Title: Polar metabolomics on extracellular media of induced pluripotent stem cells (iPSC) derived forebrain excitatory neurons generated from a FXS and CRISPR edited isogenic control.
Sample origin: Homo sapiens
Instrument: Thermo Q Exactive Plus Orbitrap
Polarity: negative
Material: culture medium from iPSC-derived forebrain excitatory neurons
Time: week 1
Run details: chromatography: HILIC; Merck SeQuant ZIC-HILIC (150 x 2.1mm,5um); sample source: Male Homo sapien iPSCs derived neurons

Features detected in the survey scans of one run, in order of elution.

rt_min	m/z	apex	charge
9.68	203.093	7.7e4	-
9.68	397.069	7.7e4	-
9.68	103.039	6.5e4	-
9.68	188.094	6.1e4	-
9.68	123.030	5.7e4	-
9.68	389.083	4.9e4	-
9.68	186.067	4.8e4	-
9.68	174.041	4.6e4	-
9.68	267.100	4.4e4	-
9.68	207.088	4.2e4	-
9.68	164.065	4.2e4	-
9.68	228.990	4.2e4	-
9.68	227.068	4.1e4	-
9.68	220.084	3.8e4	-
9.68	226.109	3.6e4	-
9.68	507.011	3.4e4	-
9.68	170.071	3.2e4	-
9.68	231.089	3.1e4	-
9.68	102.018	3.1e4	-
9.68	215.057	3.1e4	-
9.68	229.073	3.0e4	-
9.70	128.932	2.5e5	-
9.70	73.028	2.0e5	-
9.70	132.037	1.4e5	-
9.70	193.006	1.3e5	-
9.70	182.996	1.1e5	-
9.70	193.061	9.3e4	-
9.70	211.046	4.2e4	-
9.70	164.027	3.5e4	-
9.73	134.046	2.5e5	-
9.73	87.007	2.1e5	-
9.73	297.009	2.0e5	-
9.73	411.036	5.5e4	-
9.73	425.035	5.1e4	-
9.73	90.026	4.6e4	-
9.73	404.124	4.4e4	-
9.73	231.100	3.7e4	-
9.73	160.070	3.7e4	-
9.73	131.060	2.9e4	-
9.73	374.987	7.0e4	1
9.73	391.050	4.2e4	-
9.75	115.003	2.0e5	-
9.75	126.019	4.1e4	-
9.75	104.006	3.8e4	-
9.77	193.028	2.7e5	-
9.77	296.045	4.4e4	-
9.77	140.071	3.8e4	-
9.77	151.075	3.5e4	-
9.80	280.068	1.7e5	1
9.80	381.085	4.4e4	1
9.82	154.995	1.1e5	-
9.82	215.017	1.0e5	-
9.82	76.003	4.8e4	-
9.82	250.057	3.5e4	-
9.82	408.970	3.4e4	1
9.82	200.173	3.4e4	-
9.82	92.032	3.0e4	-
9.85	165.018	5.9e4	-
9.85	137.046	4.6e4	-
9.85	406.903	3.7e4	1
9.85	170.081	3.1e4	-
9.85	349.039	3.0e4	-
9.85	370.087	5.6e4	1
9.87	278.013	1.3e5	1
9.87	203.057	6.0e4	-
9.87	212.057	5.6e4	-
9.87	112.984	4.6e4	-
9.87	221.104	3.4e4	-
9.87	192.077	3.2e4	-
9.87	96.044	2.9e4	-
9.89	490.179	3.5e4	1
9.89	125.023	3.3e4	-
9.92	77.968	3.5e4	-
9.94	136.051	3.0e5	-
9.94	97.003	4.5e4	-
9.94	141.066	3.7e4	-
9.94	106.980	3.4e4	-
9.97	210.019	3.0e4	-
9.99	216.036	3.5e4	-
10.02	213.186	3.7e4	-
10.02	76.990	3.5e4	-
10.04	74.992	1.8e5	-
10.04	222.915	6.5e4	-
10.04	246.930	5.1e4	-
10.04	144.066	4.3e4	-
10.04	170.072	3.3e4	-
10.06	121.028	1.9e5	-
10.06	176.043	1.2e5	-
10.06	140.965	6.5e4	-
10.06	160.081	2.9e4	-
10.09	134.046	2.5e5	-
10.09	118.050	2.5e5	-
10.09	134.071	9.3e4	-
10.09	94.003	8.8e4	-
10.09	110.071	5.0e4	-
10.09	283.104	4.2e4	1
10.09	211.097	4.1e4	-
10.09	126.030	3.4e4	-
10.09	164.065	3.1e4	-
10.09	336.161	2.9e4	1
10.09	163.039	2.9e4	-
10.11	228.932	6.2e4	-
10.11	215.115	4.2e4	-
10.11	79.029	4.0e4	-
10.11	217.109	3.1e4	-
10.11	182.056	3.0e4	-
10.11	248.079	3.0e4	-
10.14	335.158	1.9e5	-
10.14	251.097	1.4e5	-
10.14	167.107	3.1e4	-
10.14	170.081	3.1e4	-
10.16	169.097	1.8e5	-
10.16	144.019	4.3e4	-
10.16	119.043	3.9e4	-
10.16	122.071	3.6e4	-
10.16	173.957	3.4e4	-
10.16	224.057	3.1e4	-
10.16	122.054	3.0e4	-
10.16	307.151	2.5e5	-
10.16	329.133	3.1e4	-
10.21	187.108	8.3e4	-
10.21	308.155	3.1e4	1
10.23	134.046	2.3e5	-
10.23	239.040	3.7e4	-
10.26	281.151	3.8e4	-
10.26	238.085	3.3e4	-
10.26	158.126	3.0e4	-
10.28	233.087	1.1e5	-
10.28	154.946	1.1e5	-
10.28	95.060	3.2e4	-
10.30	196.935	4.7e4	-
10.30	100.003	4.0e4	-
10.30	151.075	3.5e4	-
10.30	206.068	3.2e4	-
10.31	425.081	1.1e5	1
10.33	172.957	2.7e5	-
10.33	91.039	3.0e4	-
10.33	160.070	3.0e4	-
10.33	178.073	3.0e4	-
10.38	264.101	9.0e4	-
10.38	265.093	3.5e4	-
10.38	149.082	3.5e4	-
10.38	172.976	3.4e4	-
10.38	106.980	3.2e4	-
10.38	227.093	3.0e4	-
10.40	188.954	4.1e4	-
10.40	94.037	3.8e4	-
10.40	220.101	3.6e4	-
10.40	132.983	3.3e4	-
10.40	224.916	3.0e4	-
10.40	140.071	3.0e4	-
10.43	219.562	1.8e5	2
10.43	117.045	4.7e4	-
10.43	146.046	4.0e4	-
10.43	219.088	3.9e4	-
10.43	141.066	3.3e4	-
10.43	188.082	3.3e4	-
10.43	140.977	3.1e4	-
10.45	440.133	2.6e5	1
10.45	180.957	9.6e4	-
10.45	151.039	3.3e4	-
10.45	462.115	3.2e4	1
10.50	199.969	1.6e5	-
10.52	172.062	2.9e5	-
10.52	98.023	2.8e5	-
10.52	96.968	2.5e5	-
10.52	144.056	2.4e5	-
10.52	177.077	2.2e5	-
10.52	146.071	2.1e5	-
10.52	173.083	2.0e5	-
10.52	138.066	1.9e5	-
10.52	133.040	1.9e5	-
10.52	216.089	1.8e5	-
10.52	117.020	1.7e5	-
10.52	152.046	1.7e5	-
10.52	94.003	1.7e5	-
10.52	190.073	1.7e5	-
10.52	196.062	1.4e5	-
10.52	160.062	1.4e5	-
10.52	135.067	1.3e5	-
10.52	174.078	1.3e5	-
10.52	120.019	1.3e5	-
10.52	156.942	1.2e5	-
10.52	134.071	1.2e5	-
10.52	135.030	1.2e5	-
10.52	205.073	1.2e5	-
10.52	110.024	1.2e5	-
10.52	162.959	1.1e5	-
10.52	147.030	1.1e5	-
10.52	200.057	1.1e5	-
10.52	161.082	1.1e5	-
10.52	159.030	1.0e5	-
10.52	140.046	1.0e5	-
10.52	76.003	1.0e5	-
10.52	203.093	1.0e5	-
10.52	158.071	9.4e4	-
10.52	110.043	8.9e4	-
10.52	199.073	8.8e4	-
10.52	96.055	8.5e4	-
10.52	164.082	8.4e4	-
